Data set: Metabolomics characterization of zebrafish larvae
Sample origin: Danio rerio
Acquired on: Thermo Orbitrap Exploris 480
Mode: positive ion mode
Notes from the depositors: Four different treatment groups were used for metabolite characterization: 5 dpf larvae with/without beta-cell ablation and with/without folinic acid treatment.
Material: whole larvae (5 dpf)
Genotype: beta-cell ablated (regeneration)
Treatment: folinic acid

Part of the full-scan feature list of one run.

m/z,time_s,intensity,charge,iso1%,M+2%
370.280,154,1.0e5,-,-,-
294.137,154,1.0e5,-,-,-
568.313,154,8.4e4,-,-,-
688.521,154,8.1e4,-,-,-
388.254,154,7.6e4,-,-,-
109.101,154,7.6e4,-,-,-
746.607,154,7.1e4,-,-,-
255.997,155,5.2e5,-,-,-
256.264,155,3.2e5,-,-,-
774.601,155,2.4e5,-,-,-
183.101,155,1.8e5,-,-,-
300.202,155,1.0e5,-,-,-
344.228,155,8.4e4,-,-,-
340.129,155,8.0e4,-,-,-
822.528,156,4.5e5,1,56,-
888.560,156,4.4e5,1,46,-
82.053,156,3.9e5,-,-,-
758.570,156,3.3e5,1,54,-
811.529,156,3.0e5,-,-,-
562.359,156,2.0e5,1,28,-
748.585,156,1.5e5,-,-,-
788.580,156,1.4e5,-,-,-
871.532,156,1.2e5,-,-,-
848.542,156,9.5e4,-,-,-
850.545,156,9.1e4,-,-,-
356.070,156,8.9e4,-,-,-
239.149,156,7.8e4,-,-,-
292.176,156,7.1e4,-,-,-
583.255,156,6.9e5,1,36,7
188.082,156,6.1e5,1,12,-
354.337,156,4.9e5,1,25,-
599.503,156,4.0e5,1,44,-
266.106,156,3.6e5,-,-,-
224.038,156,3.2e5,1,16,-
446.095,156,3.0e5,1,31,-
859.531,156,2.5e5,1,57,-
581.240,156,2.3e5,1,50,-
158.117,156,2.3e5,-,-,-
611.504,156,2.2e5,1,45,-
746.569,156,2.0e5,1,37,-
732.553,156,1.9e5,-,-,-
478.161,156,1.3e5,-,-,-
486.379,156,1.1e5,-,-,-
408.115,156,8.8e4,-,-,-
537.150,156,8.7e4,-,-,-
519.139,156,8.7e4,-,-,-
566.336,157,7.3e5,1,33,-
202.073,157,8.1e4,-,-,-
248.059,157,7.6e4,-,-,-
720.555,158,1.5e5,1,47,-
83.060,158,1.2e5,-,-,-
387.079,159,5.2e5,1,15,-
355.070,159,2.8e5,-,-,-
346.332,159,2.8e5,1,28,-
800.617,159,1.4e5,-,-,-
270.206,159,1.3e5,-,-,-
554.237,159,1.2e5,-,-,-
609.271,159,1.1e5,-,-,-
341.153,159,1.0e5,-,-,-
100.399,159,1.0e5,-,-,-
346.259,159,9.9e4,-,-,-
246.170,159,9.9e4,-,-,-
265.253,159,9.9e4,-,-,-
188.165,159,8.8e4,-,-,-
760.514,159,8.5e4,-,-,-
577.519,160,3.3e5,1,41,-
614.643,160,3.1e5,-,-,-
862.632,160,2.6e5,-,-,-
285.221,160,2.6e5,1,28,-
575.503,160,2.2e5,-,-,-
767.564,160,2.2e5,-,-,-
789.663,160,2.2e5,-,-,-
862.561,160,2.1e5,1,51,-
211.169,160,2.0e5,-,-,-
100.287,160,2.0e5,-,-,-
193.159,160,1.9e5,-,-,-
706.539,160,1.4e5,-,-,-
474.075,160,1.2e5,-,-,-
175.148,160,9.4e4,-,-,-
195.123,160,9.3e4,-,-,-
284.286,160,9.1e4,-,-,-
276.180,160,9.1e4,-,-,-
611.634,160,8.6e4,-,-,-
169.076,160,8.3e4,-,-,-
637.519,160,7.8e4,-,-,-
346.179,160,7.3e4,-,-,-
563.551,160,6.5e5,1,37,-
806.694,160,5.1e5,-,-,-
791.628,160,4.3e5,1,14,-
878.575,160,3.8e5,1,58,-
352.091,160,2.3e5,-,-,-
601.519,160,2.0e5,1,49,-
888.647,160,1.9e5,-,-,-
87.736,160,1.8e5,-,-,-
302.132,160,1.5e5,-,-,-
775.604,160,1.4e5,-,-,-
295.212,160,1.2e5,-,-,-
156.077,160,1.1e5,-,-,-
144.138,160,9.2e4,-,-,-
772.622,160,9.0e4,-,-,-
334.222,160,8.9e4,-,-,-
680.481,160,8.6e4,-,-,-
890.658,160,8.1e4,-,-,-
852.561,161,2.6e5,1,54,-
92.950,161,2.4e5,-,-,-
613.640,161,2.1e5,-,-,-
356.264,161,1.9e5,-,-,-
450.270,161,1.6e5,-,-,-
538.244,161,1.1e5,-,-,-
682.541,161,9.2e4,1,54,-
222.053,161,8.8e4,-,-,-
230.102,162,7.0e5,1,11,-
364.342,162,5.4e5,1,17,-
82.052,162,4.7e5,-,-,-
766.561,162,4.2e5,-,-,-
805.690,162,3.2e5,-,-,-
347.316,162,2.8e5,1,21,-
408.368,162,2.8e5,1,24,-
146.980,162,2.7e5,-,-,-
198.185,162,2.4e5,-,-,-
804.687,162,2.3e5,-,-,-
180.174,162,1.4e5,-,-,-
612.636,162,1.3e5,-,-,-
292.157,162,1.2e5,-,-,-
303.290,162,1.1e5,-,-,-
496.421,162,1.1e5,-,-,-
824.540,162,1.0e5,-,-,-
240.144,162,9.8e4,-,-,-
223.118,162,7.9e4,-,-,-
576.507,162,7.7e4,-,-,-
391.342,162,7.6e4,-,-,-
816.647,162,7.1e5,1,47,15
386.117,162,7.0e5,1,20,-
169.043,162,5.8e5,-,-,-
279.170,162,3.0e5,-,-,-
266.033,162,3.0e5,-,-,-
191.081,162,2.3e5,-,-,-
788.579,162,1.9e5,-,-,-
764.607,162,1.9e5,-,-,-
284.170,162,1.8e5,-,-,-
540.199,162,1.6e5,-,-,-
890.575,162,1.4e5,1,40,-
400.291,162,1.3e5,-,-,-
344.073,162,1.3e5,-,-,-
328.197,162,1.2e5,-,-,-
861.547,162,1.1e5,-,-,-
210.185,162,1.1e5,-,-,-
864.644,162,9.6e4,-,-,-
833.714,162,7.3e4,-,-,-
444.317,162,7.1e4,-,-,-
452.395,163,1.3e5,1,40,-
285.199,163,1.1e5,-,-,-
338.163,163,1.0e5,-,-,-
538.301,163,9.3e4,-,-,-
802.631,163,7.7e4,-,-,-
372.223,163,7.5e4,-,-,-
540.447,163,7.4e4,-,-,-
144.982,164,5.4e5,-,-,-
319.140,164,2.7e5,-,-,-
526.244,164,2.0e5,1,32,-
411.125,164,1.1e5,-,-,-
320.316,164,1.0e5,-,-,-
834.716,164,8.7e4,-,-,-
436.254,164,8.3e4,-,-,-
651.535,164,6.7e5,1,49,-
82.053,164,4.3e5,-,-,-
329.189,164,1.8e5,-,-,-
294.101,164,1.7e5,-,-,-
503.207,164,1.7e5,-,-,-
394.099,164,1.6e5,-,-,-
314.179,164,1.3e5,-,-,-
313.075,164,1.3e5,-,-,-
237.170,164,1.2e5,-,-,-
330.192,164,1.1e5,-,-,-
381.118,164,1.0e5,-,-,-
808.547,164,1.0e5,1,51,-
216.044,164,1.0e5,-,-,-
327.232,164,9.1e4,-,-,-
229.191,164,8.3e4,-,-,-
384.184,164,8.0e4,-,-,-
293.186,164,7.6e4,-,-,-
193.143,165,6.9e5,1,8,-
87.625,165,4.3e5,-,-,-
92.950,165,3.3e5,-,-,-
788.659,165,3.2e5,-,-,-
210.170,165,2.4e5,-,-,-
297.036,165,2.3e5,-,-,-
478.310,165,1.6e5,-,-,-
796.512,165,1.4e5,1,42,-
93.062,165,1.4e5,-,-,-
186.112,165,1.3e5,-,-,-
416.253,165,1.2e5,-,-,-
842.664,165,1.1e5,-,-,-
889.651,165,1.1e5,-,-,-
201.112,165,9.7e4,-,-,-
793.581,165,7.4e4,-,-,-
214.180,166,6.1e5,1,11,-
750.471,166,5.2e5,1,46,-
259.154,166,4.9e5,-,-,-
188.082,166,3.5e5,-,-,-
277.165,166,2.4e5,-,-,-
294.191,166,2.3e5,-,-,-
215.128,166,2.1e5,-,-,-
307.071,166,1.7e5,-,-,-
472.281,166,1.5e5,-,-,-
294.155,166,1.4e5,-,-,-
596.127,166,1.4e5,-,-,-
532.312,166,1.3e5,-,-,-
174.149,166,1.2e5,-,-,-
218.139,166,1.2e5,-,-,-
256.191,166,1.2e5,-,-,-
338.217,166,1.1e5,-,-,-
290.069,166,8.3e4,-,-,-
230.175,167,5.2e5,-,-,-
416.156,167,2.8e5,-,-,-
724.455,167,2.1e5,1,38,-
850.518,167,1.7e5,1,44,-
388.227,167,1.4e5,-,-,-
313.086,167,1.4e5,-,-,-
722.439,167,1.3e5,1,46,-
281.196,167,1.3e5,-,-,-
280.049,167,1.2e5,-,-,-
190.090,167,1.1e5,-,-,-
149.023,167,1.0e5,-,-,-
426.270,167,8.9e4,-,-,-
159.113,167,4.6e5,-,-,-
348.127,167,2.5e5,-,-,-
260.149,167,2.1e5,-,-,-
556.255,167,1.9e5,1,28,-
463.129,167,1.8e5,-,-,-
342.249,167,1.6e5,-,-,-
219.113,167,1.5e5,-,-,-
225.112,167,1.4e5,-,-,-
792.577,167,1.4e5,-,-,-
305.153,167,1.3e5,-,-,-
653.548,167,1.1e5,-,-,-
470.296,167,1.0e5,-,-,-
176.070,167,9.8e4,-,-,-
514.323,167,9.5e4,-,-,-
606.319,167,9.4e4,-,-,-
708.422,167,8.3e4,-,-,-
492.325,167,7.3e4,-,-,-
302.171,168,6.1e5,-,-,-
309.052,168,3.7e5,-,-,-
366.202,168,2.9e5,-,-,-
820.476,168,2.3e5,1,50,-
247.111,168,1.9e5,-,-,-
565.139,168,1.6e5,-,-,-
245.059,168,1.4e5,-,-,-
552.294,168,1.3e5,-,-,-
208.133,168,1.2e5,-,-,-
366.137,168,1.2e5,-,-,-
165.091,168,1.2e5,-,-,-
281.086,168,1.1e5,-,-,-
576.338,168,1.1e5,-,-,-
386.275,168,1.1e5,-,-,-
558.349,168,1.1e5,-,-,-
675.441,168,1.0e5,-,-,-
189.123,168,9.9e4,-,-,-
325.222,168,8.5e4,-,-,-
251.139,168,8.0e4,-,-,-
741.481,168,7.7e4,-,-,-
243.123,168,7.1e4,-,-,-
876.537,169,3.1e5,1,55,-
222.070,169,2.6e5,-,-,-
620.365,169,2.1e5,1,33,-
266.106,169,1.5e5,-,-,-
841.715,169,1.4e5,1,50,-
363.220,169,1.4e5,-,-,-
296.170,169,1.2e5,-,-,-
448.191,169,1.2e5,-,-,-
101.071,169,1.2e5,-,-,-
756.481,169,1.1e5,-,-,-
430.301,169,9.1e4,-,-,-
315.098,169,7.7e4,-,-,-
447.182,169,7.7e4,-,-,-
834.490,169,7.3e4,-,-,-
536.253,169,5.4e5,1,22,-
380.182,169,5.0e5,1,16,-
547.194,169,2.4e5,-,-,-
245.138,169,1.9e5,-,-,-
814.523,169,1.8e5,-,-,-
205.159,169,1.4e5,-,-,-
397.110,169,1.3e5,-,-,-
272.259,169,1.2e5,-,-,-
380.083,169,1.1e5,-,-,-
248.095,169,1.0e5,-,-,-
862.560,169,9.7e4,-,-,-
780.481,169,8.8e4,-,-,-
719.466,169,8.7e4,2,65,-
280.175,169,8.2e4,-,-,-
274.165,169,7.6e4,-,-,-
257.092,170,6.0e5,1,20,-
333.173,170,2.4e5,-,-,-
239.103,170,2.1e5,-,-,-
752.485,170,2.0e5,1,52,-
288.219,170,2.0e5,-,-,-
200.165,170,1.9e5,-,-,-
801.684,170,1.7e5,-,-,-
172.097,170,1.4e5,-,-,-
287.196,170,1.4e5,-,-,-
315.173,170,1.3e5,-,-,-
354.058,170,1.3e5,-,-,-
674.439,170,1.1e5,-,-,-
204.123,170,1.1e5,-,-,-
304.120,170,9.8e4,-,-,-
398.274,170,9.2e4,-,-,-
207.102,170,7.7e4,-,-,-
478.164,170,7.7e4,-,-,-
299.103,171,6.8e5,1,13,-
198.149,171,4.4e5,-,-,-
324.138,171,4.3e5,-,-,-
580.148,171,4.2e5,-,-,-
313.148,171,3.6e5,-,-,-
358.140,171,3.4e5,-,-,-
298.101,171,3.3e5,-,-,-
216.159,171,3.3e5,-,-,-
203.103,171,3.3e5,-,-,-
286.102,171,2.9e5,-,-,-
759.638,171,2.1e5,-,-,-
268.089,171,1.5e5,-,-,-
270.191,171,1.5e5,-,-,-
664.391,171,1.4e5,-,-,-
209.138,171,1.4e5,-,-,-
459.146,171,1.3e5,-,-,-
812.541,171,1.2e5,1,54,-
476.149,171,1.2e5,-,-,-
716.450,171,1.1e5,-,-,-
237.123,171,1.0e5,-,-,-
299.139,171,8.6e4,-,-,-
253.165,171,8.6e4,-,-,-
522.237,171,6.8e5,1,27,-
378.358,171,5.8e5,1,25,-
839.560,171,5.1e5,-,-,-
887.564,171,4.9e5,-,-,-
269.071,171,4.7e5,-,-,-
705.590,171,4.5e5,1,44,-
361.331,171,4.3e5,1,25,-
422.384,171,3.9e5,1,27,-
361.106,171,2.8e5,-,-,-
610.351,171,2.7e5,-,-,-
466.410,171,2.0e5,-,-,-
548.160,171,1.9e5,-,-,-
731.607,171,1.9e5,-,-,-
500.374,171,1.9e5,-,-,-
358.111,171,1.6e5,-,-,-
741.591,171,1.6e5,-,-,-
676.454,171,1.5e5,-,-,-
331.158,171,1.5e5,-,-,-
175.086,171,1.5e5,-,-,-
258.170,171,1.5e5,-,-,-
379.300,171,1.4e5,-,-,-
439.146,171,1.4e5,-,-,-
405.357,171,1.4e5,-,-,-
223.154,171,1.4e5,-,-,-
432.250,171,1.3e5,-,-,-
622.407,171,1.1e5,-,-,-
694.465,171,1.0e5,-,-,-
510.437,171,8.7e4,-,-,-
678.471,171,8.5e4,-,-,-
164.038,171,8.4e4,-,-,-
433.167,172,6.5e5,-,-,-
474.357,172,6.3e5,1,31,-
377.157,172,5.9e5,1,22,-
762.529,172,5.0e5,1,51,-
278.088,172,4.9e5,-,-,-
434.174,172,4.7e5,-,-,-
550.351,172,2.6e5,-,-,-
179.078,172,2.2e5,-,-,-
160.133,172,2.2e5,-,-,-
160.097,172,2.2e5,-,-,-
636.422,172,2.0e5,-,-,-
243.099,172,1.7e5,-,-,-
340.233,172,1.5e5,-,-,-
489.367,172,1.5e5,-,-,-
620.392,172,1.4e5,-,-,-
612.411,172,1.4e5,-,-,-
328.233,172,1.2e5,-,-,-
314.217,172,1.1e5,-,-,-
323.206,172,9.9e4,-,-,-
376.223,172,9.7e4,-,-,-
358.244,172,9.6e4,-,-,-
304.158,172,9.1e4,-,-,-
372.311,173,6.7e5,1,24,-
184.073,173,5.7e5,-,-,-
556.302,173,5.1e5,-,-,-
556.340,173,5.0e5,1,27,-
546.356,173,4.3e5,-,-,-
580.362,173,4.1e5,1,43,-
492.309,173,4.1e5,-,-,-
256.090,173,3.6e5,-,-,-
448.344,173,3.5e5,-,-,-
528.272,173,3.0e5,-,-,-
100.076,173,2.9e5,-,-,-
584.334,173,2.7e5,-,-,-
614.427,173,2.2e5,-,-,-
457.363,173,2.1e5,-,-,-
666.434,173,2.0e5,-,-,-
524.335,173,2.0e5,-,-,-
680.386,173,2.0e5,-,-,-
